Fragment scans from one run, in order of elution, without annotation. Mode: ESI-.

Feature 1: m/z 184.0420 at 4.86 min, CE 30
Peak m/z,Relative intensity
76.968,6
94.979,4
121.986,1
135.892,1
166.032,10
180.234,1
184.042,100

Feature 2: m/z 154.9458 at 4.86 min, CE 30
Peak m/z,Relative intensity
72.991,2
93.064,1
154.946,100

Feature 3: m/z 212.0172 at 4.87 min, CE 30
Peak m/z,Relative intensity
92.049,29
134.027,5
136.042,20
141.000,35
146.096,45
148.112,100
156.011,20

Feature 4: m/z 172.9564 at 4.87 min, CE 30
Peak m/z,Relative intensity
154.946,100
172.956,20

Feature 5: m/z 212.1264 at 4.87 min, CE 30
Peak m/z,Relative intensity
92.049,31
136.042,25
141.000,33
146.096,47
148.112,100
156.011,24

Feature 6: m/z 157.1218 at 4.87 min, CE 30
Peak m/z,Relative intensity
75.007,3
93.052,4
96.974,3
98.937,10
113.058,2
113.095,3
113.925,47
157.122,100

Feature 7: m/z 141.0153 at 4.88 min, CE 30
Peak m/z,Relative intensity
92.061,98
103.009,100
129.120,97
136.826,86

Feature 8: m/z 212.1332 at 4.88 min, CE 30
Peak m/z,Relative intensity
92.049,34
134.026,5
136.042,22
141.000,34
146.096,46
148.112,100
156.011,23
212.135,7

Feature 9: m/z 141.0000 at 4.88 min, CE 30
Peak m/z,Relative intensity
76.980,70
89.993,75
91.048,79
94.033,79
98.955,100
99.129,83
100.931,74
116.127,79
128.986,71
129.926,81

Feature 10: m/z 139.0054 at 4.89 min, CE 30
Peak m/z,Relative intensity
96.958,100
103.072,2
105.510,3
139.005,27

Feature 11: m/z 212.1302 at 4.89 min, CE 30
Peak m/z,Relative intensity
92.049,30
93.033,5
134.027,5
136.042,25
141.000,32
146.096,52
148.112,100
156.011,22

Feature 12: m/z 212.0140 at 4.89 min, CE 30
Peak m/z,Relative intensity
92.049,30
136.042,21
141.000,35
146.096,50
148.111,100
156.011,23
212.011,6

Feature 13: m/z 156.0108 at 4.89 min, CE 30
Peak m/z,Relative intensity
78.972,4
79.979,4
92.049,41
156.011,100

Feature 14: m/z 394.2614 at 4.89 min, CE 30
Peak m/z,Relative intensity
72.940,99
109.066,100
141.038,87
237.835,94
239.117,86

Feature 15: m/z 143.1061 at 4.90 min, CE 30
Peak m/z,Relative intensity
73.747,17
73.828,15
97.287,21
128.214,17
143.106,100

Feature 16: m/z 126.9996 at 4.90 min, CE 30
Peak m/z,Relative intensity
75.933,88
86.606,89
89.333,87
109.617,99
118.718,85
124.187,100

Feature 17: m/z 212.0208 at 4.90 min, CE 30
Peak m/z,Relative intensity
92.049,30
134.027,6
136.042,23
141.000,33
146.096,47
148.112,100
156.011,20

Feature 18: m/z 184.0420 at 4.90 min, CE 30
Peak m/z,Relative intensity
74.894,1
76.968,6
78.984,1
94.979,2
164.016,1
166.032,9
182.026,2
184.042,100

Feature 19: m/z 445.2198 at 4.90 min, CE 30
Peak m/z,Relative intensity
96.915,4
105.878,4
176.989,4
191.055,19
295.244,6
313.256,66
331.266,100
391.345,4
415.305,23
427.339,8

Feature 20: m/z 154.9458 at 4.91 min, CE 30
Peak m/z,Relative intensity
72.991,1
92.049,1
154.946,100

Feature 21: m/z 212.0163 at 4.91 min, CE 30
Peak m/z,Relative intensity
92.049,35
134.027,5
136.042,27
141.000,36
146.096,50
148.112,100
156.011,23
212.014,6

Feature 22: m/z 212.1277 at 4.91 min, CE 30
Peak m/z,Relative intensity
92.049,32
134.027,5
136.042,24
141.000,33
146.096,46
148.112,100
156.011,20

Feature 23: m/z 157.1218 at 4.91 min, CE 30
Peak m/z,Relative intensity
85.065,3
96.974,4
98.938,11
113.096,4
113.925,55
157.122,100

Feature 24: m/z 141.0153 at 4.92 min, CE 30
Peak m/z,Relative intensity
109.207,93
139.356,100

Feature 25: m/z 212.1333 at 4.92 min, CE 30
Peak m/z,Relative intensity
92.049,28
136.042,22
141.000,32
146.096,47
148.112,100
156.011,20

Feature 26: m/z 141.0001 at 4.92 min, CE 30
Peak m/z,Relative intensity
70.639,84
78.058,87
95.726,91
96.688,100

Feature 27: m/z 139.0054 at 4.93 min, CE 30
Peak m/z,Relative intensity
78.394,3
78.896,3
89.399,3
96.958,100
99.655,3
139.006,38

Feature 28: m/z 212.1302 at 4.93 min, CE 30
Peak m/z,Relative intensity
92.049,35
136.042,24
141.000,32
146.096,47
148.112,100
156.011,21
196.948,8
212.134,7

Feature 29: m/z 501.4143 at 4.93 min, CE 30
Peak m/z,Relative intensity
70.507,73
82.908,78
93.689,72
125.450,89
134.090,78
142.349,76
262.399,87
358.891,100

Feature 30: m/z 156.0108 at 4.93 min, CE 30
Peak m/z,Relative intensity
78.972,2
79.980,4
92.049,44
92.964,1
156.011,100

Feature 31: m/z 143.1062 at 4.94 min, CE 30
Peak m/z,Relative intensity
106.056,22
143.106,100

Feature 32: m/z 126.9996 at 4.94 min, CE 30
Peak m/z,Relative intensity
86.509,100

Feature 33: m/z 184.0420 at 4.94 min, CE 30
Peak m/z,Relative intensity
76.968,7
94.979,3
127.018,1
166.031,12
177.916,1
182.027,1
184.042,100

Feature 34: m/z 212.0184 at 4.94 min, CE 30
Peak m/z,Relative intensity
92.049,32
134.027,5
136.042,24
141.000,30
146.096,47
148.112,100
156.011,22

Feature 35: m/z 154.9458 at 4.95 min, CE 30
Peak m/z,Relative intensity
72.991,2
77.977,1
111.917,1
154.946,100

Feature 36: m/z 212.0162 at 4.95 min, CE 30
Peak m/z,Relative intensity
92.049,33
134.027,5
136.042,21
141.000,33
146.096,51
148.112,100
156.011,22
212.014,7

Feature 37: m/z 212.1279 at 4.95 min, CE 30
Peak m/z,Relative intensity
92.049,31
93.033,5
134.027,6
136.042,24
141.000,35
146.096,50
148.112,100
156.011,24

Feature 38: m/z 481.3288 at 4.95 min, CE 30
Peak m/z,Relative intensity
81.998,23
197.089,79
197.112,100
197.805,27
304.215,48
356.870,28
391.233,37

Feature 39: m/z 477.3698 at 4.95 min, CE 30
Peak m/z,Relative intensity
70.046,92
73.698,100

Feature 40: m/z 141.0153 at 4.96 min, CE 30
Peak m/z,Relative intensity
70.504,80
93.754,89
114.229,88
139.174,100

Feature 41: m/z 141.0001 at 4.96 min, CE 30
Peak m/z,Relative intensity
90.422,100

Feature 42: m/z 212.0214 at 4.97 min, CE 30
Peak m/z,Relative intensity
92.049,30
134.027,5
136.042,22
141.000,34
146.096,45
148.112,100
156.011,22
212.025,10

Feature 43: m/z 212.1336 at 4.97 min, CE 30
Peak m/z,Relative intensity
92.049,31
136.042,23
141.000,28
146.096,46
148.111,100
156.011,23
212.135,7

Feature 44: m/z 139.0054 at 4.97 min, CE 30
Peak m/z,Relative intensity
96.958,100
134.243,3
139.005,28

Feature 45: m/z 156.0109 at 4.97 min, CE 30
Peak m/z,Relative intensity
78.972,2
79.979,1
92.049,43
156.011,100

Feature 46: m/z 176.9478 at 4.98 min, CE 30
Peak m/z,Relative intensity
94.979,5
156.941,100
158.937,9
174.953,3
176.948,18

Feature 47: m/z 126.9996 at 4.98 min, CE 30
Peak m/z,Relative intensity
77.024,96
90.952,95
108.890,100

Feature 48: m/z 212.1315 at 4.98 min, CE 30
Peak m/z,Relative intensity
92.049,34
134.026,6
136.042,24
141.000,35
146.096,52
148.112,100
156.011,23
212.135,9

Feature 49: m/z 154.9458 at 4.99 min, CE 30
Peak m/z,Relative intensity
72.991,1
92.048,1
154.946,100

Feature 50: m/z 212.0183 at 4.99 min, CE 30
Peak m/z,Relative intensity
92.049,36
136.042,21
141.000,35
146.096,45
148.112,100
156.011,26

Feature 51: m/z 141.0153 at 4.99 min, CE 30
Peak m/z,Relative intensity
109.039,99
121.286,100

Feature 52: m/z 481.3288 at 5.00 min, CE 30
Peak m/z,Relative intensity
99.012,31
201.191,58
322.067,33
391.230,100

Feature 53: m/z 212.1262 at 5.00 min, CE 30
Peak m/z,Relative intensity
92.049,34
134.026,5
136.042,21
141.000,33
146.096,49
148.112,100
156.011,22
212.123,12

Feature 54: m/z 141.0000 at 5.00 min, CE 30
Peak m/z,Relative intensity
89.489,84
98.954,99
105.537,96
128.490,100

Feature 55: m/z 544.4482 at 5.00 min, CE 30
Peak m/z,Relative intensity
88.995,59
91.939,69
201.206,100
267.740,79
304.168,69

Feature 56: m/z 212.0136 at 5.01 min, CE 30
Peak m/z,Relative intensity
92.049,34
134.026,5
136.042,25
141.000,31
146.096,52
148.112,100
156.011,23
212.011,8

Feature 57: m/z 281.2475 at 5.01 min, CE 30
Peak m/z,Relative intensity
200.542,1
281.247,100

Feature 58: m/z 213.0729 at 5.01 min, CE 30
Peak m/z,Relative intensity
92.049,2
93.052,2
136.042,1
140.999,1
142.003,2
147.099,4
148.111,1
149.115,11
157.014,1
213.077,100

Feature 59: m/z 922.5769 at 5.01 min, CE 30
Peak m/z,Relative intensity
141.015,100
303.231,5
336.770,2
342.367,3
360.868,3
743.627,3
864.224,3

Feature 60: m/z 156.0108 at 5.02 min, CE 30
Peak m/z,Relative intensity
78.972,3
79.979,2
92.049,42
93.052,1
156.011,100

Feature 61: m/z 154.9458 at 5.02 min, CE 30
Peak m/z,Relative intensity
73.974,1
154.946,100

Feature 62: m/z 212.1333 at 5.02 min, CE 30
Peak m/z,Relative intensity
92.049,32
134.027,8
136.042,26
141.000,30
146.096,42
148.112,100
156.011,21

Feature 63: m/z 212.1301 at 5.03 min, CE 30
Peak m/z,Relative intensity
92.049,30
134.026,5
136.042,27
141.000,30
146.096,47
148.112,100
156.011,21

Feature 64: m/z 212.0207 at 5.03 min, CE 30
Peak m/z,Relative intensity
92.049,35
134.027,5
136.042,22
141.000,35
146.096,49
148.112,100
156.011,23

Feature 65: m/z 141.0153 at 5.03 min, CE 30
Peak m/z,Relative intensity
131.717,100

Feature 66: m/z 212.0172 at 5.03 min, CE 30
Peak m/z,Relative intensity
92.049,29
134.026,5
136.042,21
141.000,30
146.096,44
148.112,100
156.011,21

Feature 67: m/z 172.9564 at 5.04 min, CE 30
Peak m/z,Relative intensity
76.968,2
154.946,100
172.956,20

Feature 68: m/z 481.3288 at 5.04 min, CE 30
Peak m/z,Relative intensity
70.340,23
202.231,34
308.126,22
391.235,100

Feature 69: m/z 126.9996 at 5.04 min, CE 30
Peak m/z,Relative intensity
92.137,100

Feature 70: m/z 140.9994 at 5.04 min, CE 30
Peak m/z,Relative intensity
80.878,94
84.040,100
118.933,94

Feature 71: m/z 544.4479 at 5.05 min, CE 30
Peak m/z,Relative intensity
72.932,52
304.205,100
439.773,51
439.856,50

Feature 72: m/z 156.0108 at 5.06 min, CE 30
Peak m/z,Relative intensity
78.972,4
79.979,2
92.049,48
114.091,1
156.011,100

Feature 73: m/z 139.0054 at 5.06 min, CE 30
Peak m/z,Relative intensity
79.188,3
96.958,100
99.697,4
139.005,33

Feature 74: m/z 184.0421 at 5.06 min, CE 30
Peak m/z,Relative intensity
76.968,7
94.979,3
96.000,1
166.031,9
184.042,100

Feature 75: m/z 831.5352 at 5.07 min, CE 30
Peak m/z,Relative intensity
78.957,2
152.994,5
269.248,100
479.284,2
749.532,44

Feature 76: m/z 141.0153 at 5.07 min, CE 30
Peak m/z,Relative intensity
95.190,83
119.288,100
141.019,89

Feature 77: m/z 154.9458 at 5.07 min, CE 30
Peak m/z,Relative intensity
93.632,1
103.312,1
110.689,1
120.683,1
142.657,1
154.946,100

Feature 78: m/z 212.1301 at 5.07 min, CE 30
Peak m/z,Relative intensity
92.049,34
134.027,6
136.042,24
141.000,34
146.096,48
148.111,100
156.011,20

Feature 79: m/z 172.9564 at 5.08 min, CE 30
Peak m/z,Relative intensity
154.946,100
172.956,20

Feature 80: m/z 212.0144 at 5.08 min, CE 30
Peak m/z,Relative intensity
92.049,37
134.027,6
136.042,24
141.000,38
146.096,51
148.112,100
156.011,24
212.011,7

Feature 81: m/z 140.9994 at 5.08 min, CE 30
Peak m/z,Relative intensity
71.911,75
106.227,70
129.818,100

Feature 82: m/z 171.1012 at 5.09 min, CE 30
Peak m/z,Relative intensity
99.080,5
127.074,38
127.112,9
171.101,100

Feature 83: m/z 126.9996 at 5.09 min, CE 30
Peak m/z,Relative intensity
78.083,100

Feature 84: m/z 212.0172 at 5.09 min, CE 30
Peak m/z,Relative intensity
92.049,31
134.027,6
136.042,21
141.000,31
146.096,47
148.112,100
156.011,23

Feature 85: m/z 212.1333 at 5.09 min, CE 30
Peak m/z,Relative intensity
92.049,32
136.042,24
141.000,30
146.096,49
148.112,100
156.011,21

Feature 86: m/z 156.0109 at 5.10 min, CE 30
Peak m/z,Relative intensity
78.972,4
79.980,4
92.049,47
156.011,100

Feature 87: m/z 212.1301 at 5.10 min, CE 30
Peak m/z,Relative intensity
92.049,32
134.027,6
136.042,22
141.000,34
146.096,47
148.112,100
156.011,21

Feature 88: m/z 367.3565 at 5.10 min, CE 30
Peak m/z,Relative intensity
91.837,1
367.357,100

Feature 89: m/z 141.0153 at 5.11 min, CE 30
Peak m/z,Relative intensity
107.414,100
110.507,85
123.400,91

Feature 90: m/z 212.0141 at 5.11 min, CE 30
Peak m/z,Relative intensity
92.049,32
134.026,6
136.042,22
141.000,33
146.096,45
148.112,100
156.011,19

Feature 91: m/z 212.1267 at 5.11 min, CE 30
Peak m/z,Relative intensity
92.049,30
134.027,6
136.042,23
141.000,34
146.096,43
148.112,100
156.011,23
212.123,9

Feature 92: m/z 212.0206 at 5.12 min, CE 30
Peak m/z,Relative intensity
92.049,35
136.042,24
141.000,36
146.096,51
148.112,100
156.011,24
212.024,10

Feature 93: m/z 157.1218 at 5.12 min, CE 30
Peak m/z,Relative intensity
93.052,9
98.937,3
113.095,5
113.925,18
157.122,100

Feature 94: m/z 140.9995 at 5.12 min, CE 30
Peak m/z,Relative intensity
88.090,93
96.252,74
119.566,100
126.307,83

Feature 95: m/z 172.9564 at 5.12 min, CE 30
Peak m/z,Relative intensity
127.111,3
154.946,100
172.956,19

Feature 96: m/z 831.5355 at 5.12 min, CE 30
Peak m/z,Relative intensity
75.025,3
188.045,3
200.139,2
269.247,100
466.235,2
546.496,3
700.050,3
749.533,51

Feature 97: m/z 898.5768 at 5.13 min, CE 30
Peak m/z,Relative intensity
141.015,100
203.042,5
279.232,5
569.234,3

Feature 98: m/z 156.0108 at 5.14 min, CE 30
Peak m/z,Relative intensity
78.972,2
79.980,4
92.049,47
156.011,100

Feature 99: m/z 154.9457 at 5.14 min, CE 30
Peak m/z,Relative intensity
79.084,2
83.540,3
119.368,3
125.412,3
151.637,2
154.946,100

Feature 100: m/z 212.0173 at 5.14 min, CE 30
Peak m/z,Relative intensity
92.049,35
134.026,5
136.042,27
141.000,37
146.096,45
148.112,100
156.011,20

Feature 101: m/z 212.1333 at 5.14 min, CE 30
Peak m/z,Relative intensity
92.049,30
134.026,5
136.042,22
141.000,31
146.096,45
148.112,100
156.011,19
212.135,7

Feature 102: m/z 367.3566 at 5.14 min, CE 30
Peak m/z,Relative intensity
91.837,1
367.357,100

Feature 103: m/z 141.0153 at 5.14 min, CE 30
Peak m/z,Relative intensity
75.088,88
88.374,100
123.351,82

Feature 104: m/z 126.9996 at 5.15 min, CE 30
Peak m/z,Relative intensity
79.787,100

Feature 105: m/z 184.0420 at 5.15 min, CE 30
Peak m/z,Relative intensity
76.968,6
94.979,5
154.025,1
166.031,8
182.026,1
184.042,100

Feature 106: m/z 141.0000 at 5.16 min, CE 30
Peak m/z,Relative intensity
82.989,98
86.386,100
129.160,91

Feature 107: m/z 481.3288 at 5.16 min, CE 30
Peak m/z,Relative intensity
76.048,44
80.994,48
85.865,44
90.925,42
391.235,100

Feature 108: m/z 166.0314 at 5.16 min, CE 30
Peak m/z,Relative intensity
70.455,96
108.384,93
109.306,96
122.720,99
133.092,99
139.732,96
148.020,100

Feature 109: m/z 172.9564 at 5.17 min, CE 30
Peak m/z,Relative intensity
76.968,2
154.946,100
172.956,19

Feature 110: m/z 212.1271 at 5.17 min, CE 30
Peak m/z,Relative intensity
92.049,33
134.027,5
136.042,22
141.000,32
146.096,51
148.112,100
156.011,24

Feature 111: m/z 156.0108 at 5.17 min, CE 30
Peak m/z,Relative intensity
78.972,4
79.980,3
92.049,42
156.011,100

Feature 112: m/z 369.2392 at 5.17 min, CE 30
Peak m/z,Relative intensity
94.850,61
181.706,71
197.261,67
197.283,69
200.548,100
210.068,72
287.600,75
304.216,76

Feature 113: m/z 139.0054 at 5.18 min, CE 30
Peak m/z,Relative intensity
78.532,3
96.959,100
139.005,30

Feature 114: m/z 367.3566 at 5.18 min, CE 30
Peak m/z,Relative intensity
367.357,100

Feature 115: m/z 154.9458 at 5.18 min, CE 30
Peak m/z,Relative intensity
72.991,1
154.946,100

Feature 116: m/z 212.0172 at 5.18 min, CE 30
Peak m/z,Relative intensity
92.049,30
134.026,6
136.042,21
141.000,30
146.096,49
148.112,100
156.011,21
198.101,5

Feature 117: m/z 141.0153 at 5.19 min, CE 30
Peak m/z,Relative intensity
82.885,84
120.127,85
131.451,90
134.831,100

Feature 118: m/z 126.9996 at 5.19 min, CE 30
Peak m/z,Relative intensity
71.376,96
103.760,100

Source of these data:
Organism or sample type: Homo sapiens
Mass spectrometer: Thermo Q Exactive Plus Orbitrap
Time: time point 17
Method: CSH, negative mode
Material: jejunum lumen supernatant
Sample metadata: factor: Time point 17
Dataset: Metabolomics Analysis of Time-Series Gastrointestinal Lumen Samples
